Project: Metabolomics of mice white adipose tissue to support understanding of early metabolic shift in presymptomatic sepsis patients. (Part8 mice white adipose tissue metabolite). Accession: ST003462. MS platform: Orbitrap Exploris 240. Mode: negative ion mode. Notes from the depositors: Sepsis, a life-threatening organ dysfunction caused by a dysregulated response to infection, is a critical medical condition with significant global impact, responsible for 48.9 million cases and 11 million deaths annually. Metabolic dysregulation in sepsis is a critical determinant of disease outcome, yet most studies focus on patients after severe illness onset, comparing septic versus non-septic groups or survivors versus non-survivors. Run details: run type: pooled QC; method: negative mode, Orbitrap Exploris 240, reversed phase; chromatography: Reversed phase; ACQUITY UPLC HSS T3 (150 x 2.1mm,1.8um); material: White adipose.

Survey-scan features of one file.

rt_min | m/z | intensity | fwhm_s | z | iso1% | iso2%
5.67 | 134.988 | 9.6e4 | 47 | - | - | -
5.69 | 133.907 | 6.8e4 | 6 | - | - | -
5.69 | 187.109 | 5.7e4 | 3 | - | - | -
5.70 | 265.851 | 7.2e4 | 45 | - | - | -
5.71 | 496.790 | 4.2e4 | 25 | - | - | -
5.71 | 285.853 | 3.8e4 | 9 | - | - | -
5.72 | 209.834 | 1.4e5 | 14 | - | - | -
5.72 | 129.867 | 1.2e5 | 14 | - | - | -
5.72 | 133.907 | 1.0e5 | 15 | - | - | -
5.72 | 187.873 | 1.0e5 | 13 | - | - | -
5.72 | 119.908 | 7.8e4 | 4 | - | - | -
5.72 | 255.822 | 7.8e4 | 35 | - | - | -
5.72 | 189.870 | 7.3e4 | 27 | - | - | -
5.72 | 242.888 | 7.1e4 | 7 | - | - | -
5.72 | 165.844 | 6.7e4 | 12 | - | - | -
5.72 | 283.856 | 6.4e4 | 13 | - | - | -
5.72 | 230.843 | 5.6e4 | 32 | - | - | -
5.72 | 143.884 | 5.5e4 | 13 | - | - | -
5.72 | 199.805 | 4.7e4 | 14 | - | - | -
5.72 | 265.890 | 4.1e4 | 13 | - | - | -
5.72 | 163.897 | 3.1e4 | 6 | - | - | -
5.73 | 244.130 | 2.0e5 | 4 | - | - | -
5.73 | 223.902 | 9.4e4 | 35 | - | - | -
5.73 | 195.811 | 7.9e4 | 35 | - | - | -
5.73 | 466.793 | 3.2e4 | 20 | - | - | -
5.74 | 293.885 | 8.1e4 | 13 | - | - | -
5.74 | 453.786 | 6.3e4 | 32 | - | - | -
5.74 | 240.872 | 5.2e4 | 13 | - | - | -
5.76 | 219.863 | 1.4e5 | 36 | - | - | -
5.76 | 123.902 | 1.4e5 | 86 | - | - | -
5.76 | 511.793 | 1.1e5 | 38 | - | - | -
5.76 | 153.913 | 8.0e4 | 36 | - | - | -
5.76 | 122.894 | 5.7e4 | 15 | - | - | -
5.76 | 275.918 | 4.3e4 | 19 | - | - | -
5.76 | 185.875 | 3.5e4 | 10 | - | - | -
5.76 | 371.266 | 3.2e4 | 3 | - | - | -
5.79 | 344.965 | 1.9e5 | 3 | - | - | -
5.79 | 88.040 | 1.1e5 | 3 | - | - | -
5.79 | 288.067 | 7.9e4 | 2 | - | - | -
5.79 | 329.998 | 7.4e4 | 3 | - | - | -
5.79 | 272.023 | 6.7e4 | 3 | - | - | -
5.79 | 259.130 | 6.4e4 | 3 | - | - | -
5.79 | 385.008 | 4.8e4 | 3 | - | - | -
5.79 | 380.942 | 4.6e4 | 2 | - | - | -
5.80 | 235.109 | 1.3e5 | 3 | - | - | -
5.81 | 247.112 | 7.0e4 | 3 | - | - | -
5.81 | 98.907 | 4.6e4 | 24 | - | - | -
5.84 | 187.109 | 1.8e5 | 3 | - | - | -
5.84 | 213.873 | 8.4e4 | 21 | - | - | -
5.84 | 257.819 | 8.1e4 | 47 | - | - | -
5.84 | 159.897 | 4.2e4 | 9 | - | - | -
5.84 | 223.840 | 3.7e4 | 44 | - | - | -
5.85 | 221.093 | 1.5e5 | 3 | - | - | -
5.86 | 346.047 | 1.0e5 | 2 | - | - | -
5.86 | 336.018 | 9.2e4 | 2 | - | - | -
5.86 | 325.990 | 5.3e4 | 2 | - | - | -
5.87 | 233.096 | 8.1e4 | 3 | - | - | -
5.87 | 656.715 | 6.0e4 | 32 | - | - | -
5.87 | 226.900 | 5.3e4 | 38 | - | - | -
5.87 | 498.785 | 3.7e4 | 36 | - | - | -
5.87 | 512.794 | 3.2e4 | 19 | - | - | -
5.91 | 157.872 | 1.7e5 | 94 | - | - | -
5.91 | 316.801 | 7.8e4 | 13 | - | - | -
5.91 | 285.909 | 4.7e4 | 67 | - | - | -
5.91 | 185.884 | 4.4e4 | 57 | - | - | -
5.91 | 611.717 | 3.3e4 | 22 | - | - | -
5.91 | 214.880 | 3.2e4 | 54 | - | - | -
5.92 | 465.787 | 7.9e4 | 36 | - | - | -
5.92 | 265.877 | 4.0e4 | 34 | - | - | -
5.93 | 125.899 | 4.7e4 | 55 | - | - | -
5.94 | 163.847 | 1.7e5 | 21 | - | - | -
5.94 | 161.850 | 1.7e5 | 16 | - | - | -
5.94 | 201.889 | 1.3e5 | 21 | - | - | -
5.94 | 238.875 | 1.3e5 | 53 | - | - | -
5.94 | 85.947 | 1.1e5 | 3 | - | - | -
5.94 | 148.879 | 1.1e5 | 54 | - | - | -
5.94 | 199.899 | 8.6e4 | 43 | - | - | -
5.94 | 119.908 | 8.3e4 | 3 | - | - | -
5.94 | 228.846 | 8.3e4 | 21 | - | - | -
5.94 | 252.916 | 8.1e4 | 34 | - | - | -
5.94 | 157.899 | 8.0e4 | 54 | - | - | -
5.94 | 91.912 | 8.0e4 | 45 | - | - | -
5.94 | 123.878 | 7.7e4 | 31 | - | - | -
5.94 | 203.886 | 7.7e4 | 85 | - | - | -
5.94 | 279.906 | 7.0e4 | 54 | - | - | -
5.94 | 159.897 | 5.3e4 | 4 | - | - | -
5.94 | 311.107 | 5.0e4 | 3 | - | - | -
5.94 | 163.897 | 4.4e4 | 3 | - | - | -
5.94 | 136.902 | 3.7e4 | 29 | - | - | -
5.94 | 171.879 | 3.6e4 | 26 | - | - | -
5.94 | 134.894 | 3.3e4 | 2 | - | - | -
5.95 | 229.156 | 1.4e5 | 3 | - | - | -
5.95 | 93.035 | 4.9e4 | 4 | - | - | -
5.95 | 412.220 | 3.7e4 | 3 | - | - | -
5.97 | 193.839 | 3.8e4 | 45 | - | - | -
5.99 | 257.913 | 8.8e4 | 73 | - | - | -
5.99 | 308.864 | 7.2e4 | 92 | - | - | -
5.99 | 556.720 | 3.7e4 | 26 | - | - | -
6.00 | 153.900 | 1.3e5 | 86 | - | - | -
6.00 | 210.884 | 6.0e4 | 49 | - | - | -
6.00 | 321.872 | 3.4e4 | 31 | - | - | -
6.01 | 227.104 | 1.8e5 | 3 | - | - | -
6.01 | 207.976 | 5.3e4 | 170 | - | - | -
6.01 | 199.887 | 4.6e4 | 40 | - | - | -
6.02 | 245.114 | 1.8e5 | 3 | - | - | -
6.02 | 155.897 | 4.3e4 | 69 | - | - | -
6.02 | 174.865 | 4.1e4 | 62 | - | - | -
6.02 | 340.836 | 4.0e4 | 54 | - | - | -
6.02 | 300.193 | 3.2e4 | 3 | - | - | -
6.04 | 150.876 | 4.4e4 | 21 | - | - | -
6.04 | 227.140 | 3.3e4 | 4 | - | - | -
6.06 | 233.097 | 1.7e5 | 3 | - | - | -
6.06 | 293.151 | 1.1e5 | 3 | - | - | -
6.06 | 129.056 | 7.4e4 | 6 | - | - | -
6.08 | 467.263 | 5.4e4 | 3 | - | - | -
6.08 | 212.882 | 4.3e4 | 39 | - | - | -
6.09 | 278.115 | 1.6e5 | 3 | - | - | -
6.09 | 133.907 | 7.5e4 | 16 | - | - | -
6.10 | 171.012 | 1.3e5 | 3 | - | - | -
6.11 | 330.204 | 7.5e4 | 4 | - | - | -
6.12 | 240.855 | 8.4e4 | 48 | - | - | -
6.12 | 221.093 | 8.0e4 | 3 | - | - | -
6.12 | 288.157 | 7.3e4 | 3 | - | - | -
6.12 | 346.162 | 5.8e4 | 3 | - | - | -
6.12 | 201.124 | 3.4e4 | 5 | - | - | -
6.14 | 261.128 | 1.1e5 | 3 | - | - | -
6.14 | 143.865 | 3.5e4 | 57 | - | - | -
6.15 | 875.420 | 1.6e5 | 3 | 2 | 93 | -
6.15 | 204.897 | 5.7e4 | 61 | - | - | -
6.15 | 315.118 | 4.4e4 | 5 | - | - | -
6.15 | 300.193 | 3.6e4 | 3 | - | - | -
6.16 | 203.082 | 1.8e5 | 3 | - | - | -
6.16 | 348.005 | 1.3e5 | 3 | - | - | -
6.16 | 349.013 | 1.3e5 | 3 | - | - | -
6.16 | 293.151 | 1.0e5 | 2 | - | - | -
6.16 | 364.049 | 4.7e4 | 5 | - | - | -
6.16 | 271.070 | 4.1e4 | 3 | - | - | -
6.16 | 374.078 | 3.3e4 | 5 | - | - | -
6.17 | 145.051 | 5.6e4 | 5 | - | - | -
6.17 | 134.875 | 3.8e4 | 65 | - | - | -
6.18 | 164.836 | 1.7e5 | 50 | - | - | -
6.18 | 859.407 | 1.4e5 | 3 | 2 | 88 | -
6.18 | 817.396 | 9.9e4 | 3 | - | - | -
6.18 | 92.920 | 9.6e4 | 74 | - | - | -
6.18 | 187.842 | 3.3e4 | 37 | - | - | -
6.19 | 190.054 | 1.5e5 | 3 | - | - | -
6.19 | 117.056 | 1.4e5 | 3 | - | - | -
6.19 | 380.031 | 9.4e4 | 3 | - | - | -
6.19 | 243.033 | 4.0e4 | 3 | - | - | -
6.19 | 134.914 | 3.1e4 | 70 | - | - | -
6.20 | 330.167 | 3.7e4 | 5 | - | - | -
6.21 | 129.056 | 1.5e5 | 4 | - | - | -
6.21 | 405.251 | 8.0e4 | 2 | - | - | -
6.21 | 392.183 | 6.9e4 | 3 | - | - | -
6.21 | 470.226 | 5.9e4 | 3 | - | - | -
6.21 | 319.984 | 3.2e4 | 3 | - | - | -
6.22 | 187.861 | 2.0e5 | 63 | - | - | -
6.22 | 197.890 | 1.4e5 | 87 | - | - | -
6.22 | 189.858 | 1.3e5 | 73 | - | - | -
6.22 | 130.875 | 4.5e4 | 61 | - | - | -
6.24 | 185.845 | 1.7e5 | 61 | - | - | -
6.24 | 318.798 | 5.4e4 | 40 | - | - | -
6.24 | 242.852 | 4.5e4 | 68 | - | - | -
6.24 | 158.847 | 3.7e4 | 22 | - | - | -
6.25 | 261.128 | 8.2e4 | 3 | - | - | -
6.25 | 210.867 | 5.1e4 | 32 | - | - | -
6.25 | 136.872 | 4.4e4 | 75 | - | - | -
6.25 | 498.341 | 3.8e4 | 3 | - | - | -
6.25 | 213.023 | 3.7e4 | 5 | - | - | -
6.29 | 575.756 | 9.5e4 | 3 | - | - | -
6.29 | 369.901 | 5.7e4 | 3 | - | - | -
6.29 | 295.880 | 4.7e4 | 7 | - | - | -
6.30 | 282.989 | 1.9e5 | 3 | - | - | -
6.30 | 387.959 | 1.2e5 | 3 | - | - | -
6.30 | 302.913 | 1.0e5 | 4 | - | - | -
6.30 | 372.214 | 9.8e4 | 3 | - | - | -
6.30 | 324.920 | 9.7e4 | 4 | - | - | -
6.30 | 379.930 | 8.3e4 | 3 | - | - | -
6.30 | 309.947 | 7.1e4 | 3 | - | - | -
6.30 | 314.892 | 7.0e4 | 3 | - | - | -
6.30 | 294.881 | 4.3e4 | 7 | - | - | -
6.30 | 351.896 | 3.5e4 | 3 | - | - | -
6.32 | 354.021 | 1.5e5 | 3 | - | - | -
6.32 | 356.018 | 8.9e4 | 3 | - | - | -
6.32 | 329.081 | 6.3e4 | 3 | - | - | -
6.34 | 141.868 | 5.2e4 | 76 | - | - | -
6.34 | 261.864 | 3.3e4 | 49 | - | - | -
6.35 | 289.934 | 6.5e4 | 49 | - | - | -
6.36 | 165.019 | 1.6e5 | 5 | - | - | -
6.36 | 121.029 | 7.6e4 | 4 | - | - | -
6.38 | 238.858 | 1.2e5 | 40 | - | - | -
6.38 | 263.140 | 1.1e5 | 3 | - | - | -
6.38 | 250.884 | 5.0e4 | 68 | - | - | -
6.39 | 630.289 | 8.9e4 | 3 | - | - | -
6.39 | 233.861 | 8.1e4 | 83 | - | - | -
6.39 | 949.456 | 6.0e4 | 3 | - | - | -
6.39 | 154.974 | 4.2e4 | 61 | - | - | -
6.40 | 138.907 | 1.3e5 | 78 | - | - | -
6.41 | 376.040 | 1.6e5 | 3 | - | - | -
6.41 | 401.988 | 8.3e4 | 3 | - | - | -
6.41 | 336.106 | 7.4e4 | 3 | - | - | -
6.43 | 298.835 | 3.9e4 | 58 | - | - | -
6.45 | 178.051 | 1.6e5 | 3 | - | - | -
6.46 | 862.457 | 1.7e5 | 3 | 2 | 82 | -
6.46 | 377.041 | 6.6e4 | 3 | - | - | -
6.46 | 367.013 | 6.5e4 | 5 | - | - | -
6.46 | 554.720 | 6.3e4 | 32 | - | - | -
6.46 | 94.917 | 3.7e4 | 74 | - | - | -
6.46 | 146.935 | 3.7e4 | 111 | - | - | -
6.47 | 213.964 | 1.6e5 | 4 | - | - | -
6.48 | 243.171 | 1.8e5 | 3 | - | - | -
6.48 | 246.992 | 8.1e4 | 3 | - | - | -
6.48 | 332.165 | 4.3e4 | 6 | - | - | -
6.49 | 269.975 | 7.1e4 | 3 | - | - | -
6.50 | 456.294 | 1.0e5 | 3 | - | - | -
6.50 | 248.904 | 9.4e4 | 100 | - | - | -
6.50 | 178.904 | 3.4e4 | 41 | - | - | -
6.50 | 396.022 | 3.3e4 | 3 | - | - | -
6.52 | 271.166 | 6.8e4 | 3 | - | - | -
6.52 | 339.154 | 4.1e4 | 3 | - | - | -
6.53 | 398.034 | 2.1e5 | 3 | 1 | 20 | 33
6.53 | 388.005 | 1.0e5 | 3 | - | - | -
6.53 | 390.002 | 5.8e4 | 3 | - | - | -
6.53 | 363.065 | 5.5e4 | 3 | - | - | -
6.53 | 331.128 | 5.4e4 | 3 | - | - | -
6.53 | 151.040 | 5.4e4 | 2 | - | - | -
6.53 | 257.049 | 5.2e4 | 3 | - | - | -
6.54 | 785.899 | 9.2e4 | 3 | 2 | 67 | -
6.54 | 137.024 | 7.8e4 | 3 | - | - | -
6.54 | 406.199 | 5.7e4 | 3 | - | - | -
6.54 | 358.198 | 4.4e4 | 3 | - | - | -
6.55 | 599.274 | 6.4e4 | 3 | 2 | 64 | -
6.56 | 385.246 | 6.8e4 | 5 | - | - | -
6.56 | 343.199 | 5.7e4 | 3 | - | - | -
6.57 | 302.151 | 1.5e5 | 3 | - | - | -
6.57 | 330.204 | 1.2e5 | 3 | - | - | -
6.57 | 133.907 | 7.8e4 | 48 | - | - | -
6.58 | 327.135 | 1.8e5 | 3 | - | - | -
6.58 | 303.926 | 4.1e4 | 7 | - | - | -
6.58 | 313.955 | 3.7e4 | 5 | - | - | -
6.59 | 388.094 | 2.1e5 | 3 | - | - | -
6.59 | 378.065 | 1.7e5 | 3 | - | - | -
6.59 | 368.036 | 8.0e4 | 3 | - | - | -
6.61 | 300.193 | 1.1e5 | 3 | - | - | -
6.61 | 391.199 | 5.0e4 | 3 | - | - | -
6.61 | 257.049 | 3.5e4 | 3 | - | - | -
6.62 | 399.273 | 9.3e4 | 3 | - | - | -
6.62 | 371.266 | 7.0e4 | 3 | - | - | -
6.62 | 185.082 | 3.3e4 | 3 | - | - | -
6.63 | 248.887 | 1.4e5 | 78 | - | - | -
6.63 | 195.874 | 6.9e4 | 62 | - | - | -
6.64 | 192.067 | 9.4e4 | 3 | - | - | -
6.64 | 220.896 | 4.2e4 | 24 | - | - | -
6.65 | 357.214 | 6.2e4 | 3 | - | - | -
6.65 | 235.858 | 5.7e4 | 69 | - | - | -
6.66 | 371.230 | 9.6e4 | 3 | - | - | -
6.66 | 316.188 | 7.3e4 | 3 | - | - | -
6.66 | 159.066 | 6.5e4 | 3 | - | - | -
6.66 | 112.989 | 4.2e4 | 11 | - | - | -
6.66 | 485.224 | 3.8e4 | 3 | - | - | -
6.67 | 873.939 | 1.5e5 | 3 | 2 | 97 | -
6.67 | 344.183 | 7.9e4 | 3 | - | - | -
6.67 | 211.018 | 7.6e4 | 2 | - | - | -
6.67 | 178.880 | 5.1e4 | 23 | - | - | -
6.68 | 388.094 | 1.4e5 | 3 | - | - | -
6.68 | 378.065 | 1.1e5 | 3 | - | - | -
6.69 | 341.935 | 1.5e5 | 6 | - | - | -
6.69 | 358.198 | 9.4e4 | 3 | - | - | -
6.69 | 225.008 | 9.2e4 | 8 | - | - | -
6.69 | 357.011 | 3.3e4 | 5 | - | - | -
6.71 | 193.877 | 1.7e5 | 78 | - | - | -
6.71 | 149.887 | 1.5e5 | 68 | - | - | -
6.71 | 330.204 | 1.1e5 | 3 | - | - | -
6.71 | 295.112 | 9.3e4 | 3 | - | - | -
6.71 | 792.407 | 6.9e4 | 3 | - | - | -
6.71 | 270.971 | 6.2e4 | 41 | - | - | -
6.71 | 444.196 | 3.5e4 | 3 | - | - | -
6.71 | 206.855 | 3.3e4 | 35 | - | - | -
6.74 | 331.907 | 1.3e5 | 6 | 1 | 21 | -
6.74 | 121.029 | 1.1e5 | 5 | - | - | -
6.74 | 316.167 | 5.8e4 | 3 | - | - | -
6.74 | 646.847 | 5.5e4 | 3 | 2 | 89 | -
6.74 | 405.251 | 4.3e4 | 3 | - | - | -
6.74 | 364.188 | 3.8e4 | 5 | - | - | -
6.75 | 452.238 | 9.4e4 | 3 | - | - | -
6.75 | 401.241 | 7.9e4 | 3 | - | - | -
6.75 | 334.177 | 3.8e4 | 3 | - | - | -
6.76 | 224.895 | 9.2e4 | 86 | - | - | -
6.76 | 207.012 | 6.9e4 | 3 | - | - | -
6.77 | 422.078 | 1.2e5 | 3 | - | - | -
6.77 | 402.021 | 4.3e4 | 3 | - | - | -
6.78 | 159.066 | 6.0e4 | 3 | - | - | -
6.78 | 168.989 | 5.6e4 | 3 | - | - | -
6.78 | 387.941 | 5.6e4 | 3 | - | - | -
6.78 | 115.076 | 3.8e4 | 3 | - | - | -
6.80 | 513.255 | 1.5e5 | 3 | 1 | 33 | -
6.80 | 243.890 | 1.4e5 | 83 | - | - | -
6.80 | 762.396 | 1.0e5 | 3 | 2 | 69 | -
6.80 | 321.095 | 7.6e4 | 3 | - | - | -
6.80 | 435.238 | 5.6e4 | 3 | - | - | -
6.80 | 445.267 | 3.5e4 | 4 | - | - | -
6.81 | 442.217 | 1.2e5 | 3 | - | - | -
6.81 | 929.467 | 1.1e5 | 3 | - | - | -
6.81 | 462.257 | 6.6e4 | 3 | - | - | -
6.81 | 399.261 | 3.7e4 | 4 | - | - | -
6.81 | 690.364 | 3.2e4 | 3 | - | - | -
6.82 | 245.887 | 5.1e4 | 52 | - | - | -
6.82 | 392.219 | 4.1e4 | 3 | - | - | -
6.83 | 271.065 | 6.4e4 | 3 | - | - | -
6.84 | 412.049 | 1.6e5 | 5 | - | - | -
6.84 | 314.209 | 1.4e5 | 3 | - | - | -
6.84 | 377.041 | 6.9e4 | 3 | - | - | -
6.84 | 331.036 | 6.9e4 | 3 | - | - | -
6.84 | 367.013 | 5.6e4 | 3 | - | - | -
6.84 | 402.021 | 5.3e4 | 3 | - | - | -
6.84 | 414.046 | 4.5e4 | 3 | - | - | -
6.85 | 236.979 | 9.3e4 | 4 | - | - | -
6.85 | 230.140 | 5.8e4 | 3 | - | - | -
6.85 | 300.193 | 5.1e4 | 3 | - | - | -
6.85 | 380.165 | 3.8e4 | 3 | - | - | -
6.85 | 289.895 | 3.3e4 | 76 | - | - | -
6.85 | 377.081 | 3.2e4 | 3 | - | - | -
6.86 | 347.919 | 2.1e5 | 3 | - | - | -
6.86 | 357.948 | 2.0e5 | 3 | - | - | -
6.86 | 311.943 | 1.9e5 | 3 | - | - | -
6.86 | 329.953 | 1.4e5 | 3 | - | - | -
6.86 | 328.995 | 1.1e5 | 3 | - | - | -
6.86 | 337.890 | 8.0e4 | 3 | - | - | -
6.86 | 349.916 | 5.8e4 | 3 | - | - | -
6.86 | 340.224 | 5.8e4 | 3 | - | - | -
6.88 | 179.035 | 4.2e4 | 7 | - | - | -
6.89 | 131.071 | 1.0e5 | 5 | - | - | -
6.89 | 357.214 | 9.5e4 | 3 | - | - | -
6.89 | 271.929 | 6.1e4 | 56 | - | - | -
6.89 | 371.230 | 4.7e4 | 6 | - | - | -
6.89 | 279.112 | 4.2e4 | 3 | - | - | -
6.91 | 243.135 | 1.1e5 | 3 | - | - | -
6.91 | 314.209 | 8.9e4 | 5 | - | - | -
6.91 | 330.204 | 8.1e4 | 3 | - | - | -
6.91 | 198.114 | 5.7e4 | 3 | - | - | -
6.92 | 311.140 | 1.8e5 | 3 | - | - | -
6.92 | 253.919 | 1.2e5 | 61 | - | - | -
6.92 | 516.287 | 8.0e4 | 3 | - | - | -
6.92 | 346.180 | 7.8e4 | 3 | - | - | -
6.92 | 454.268 | 6.9e4 | 3 | - | - | -
6.92 | 151.884 | 5.4e4 | 64 | - | - | -
6.93 | 462.186 | 1.6e5 | 3 | - | - | -
6.93 | 316.167 | 1.1e5 | 3 | - | - | -
6.93 | 360.196 | 8.1e4 | 3 | - | - | -
6.94 | 358.198 | 4.7e4 | 4 | - | - | -
6.94 | 214.926 | 4.0e4 | 50 | - | - | -
6.95 | 384.175 | 1.7e5 | 3 | - | - | -
6.95 | 274.166 | 6.1e4 | 3 | - | - | -
6.95 | 102.934 | 4.1e4 | 10 | - | - | -
6.96 | 333.178 | 1.0e5 | 3 | - | - | -
6.96 | 378.203 | 5.8e4 | 3 | - | - | -
6.96 | 433.246 | 5.7e4 | 3 | - | - | -
6.96 | 565.323 | 5.5e4 | 3 | - | - | -
6.96 | 306.159 | 4.8e4 | 3 | - | - | -
6.96 | 202.108 | 3.6e4 | 3 | - | - | -
6.97 | 514.326 | 7.4e4 | 3 | - | - | -
6.97 | 527.271 | 7.1e4 | 3 | - | - | -
6.97 | 487.306 | 5.2e4 | 3 | - | - | -
6.97 | 243.026 | 4.9e4 | 3 | - | - | -
6.98 | 344.219 | 4.6e4 | 4 | - | - | -
6.99 | 456.233 | 1.4e5 | 4 | 1 | 25 | -
6.99 | 280.952 | 1.1e5 | 3 | - | - | -
6.99 | 127.076 | 8.0e4 | 3 | - | - | -
6.99 | 334.178 | 4.8e4 | 4 | - | - | -
7.00 | 172.098 | 1.6e5 | 3 | - | - | -
7.00 | 199.043 | 8.7e4 | 3 | - | - | -
7.00 | 103.040 | 7.1e4 | 4 | - | - | -
7.00 | 196.025 | 5.7e4 | 3 | - | - | -
7.00 | 378.216 | 3.9e4 | 5 | - | - | -
7.00 | 163.040 | 3.7e4 | 3 | - | - | -
7.02 | 415.235 | 5.7e4 | 3 | - | - | -
7.02 | 111.082 | 4.5e4 | 3 | - | - | -
7.03 | 180.989 | 1.6e5 | 4 | - | - | -
7.03 | 101.981 | 5.7e4 | 47 | - | - | -
7.03 | 137.024 | 5.4e4 | 4 | - | - | -
7.03 | 152.978 | 4.9e4 | 79 | - | - | -
7.04 | 374.211 | 1.0e5 | 5 | - | - | -
7.04 | 274.112 | 8.4e4 | 3 | - | - | -
7.04 | 488.205 | 7.6e4 | 3 | - | - | -
7.04 | 216.883 | 3.7e4 | 5 | - | - | -
7.05 | 197.963 | 1.2e5 | 51 | - | - | -
7.05 | 334.036 | 6.7e4 | 3 | - | - | -
7.05 | 324.007 | 5.5e4 | 3 | - | - | -
7.05 | 387.940 | 5.4e4 | 3 | - | - | -
7.05 | 241.054 | 3.8e4 | 4 | - | - | -
7.06 | 557.331 | 1.4e5 | 3 | 1 | 34 | -
7.06 | 182.989 | 7.8e4 | 9 | - | - | -
7.06 | 364.188 | 6.6e4 | 3 | - | - | -
7.06 | 157.087 | 6.0e4 | 3 | - | - | -
7.06 | 490.218 | 5.3e4 | 3 | - | - | -
7.06 | 201.113 | 4.5e4 | 5 | - | - | -
7.07 | 376.224 | 1.0e5 | 3 | - | - | -
7.07 | 487.306 | 7.1e4 | 3 | - | - | -
7.07 | 217.108 | 6.3e4 | 3 | - | - | -
7.07 | 499.239 | 6.2e4 | 3 | - | - | -
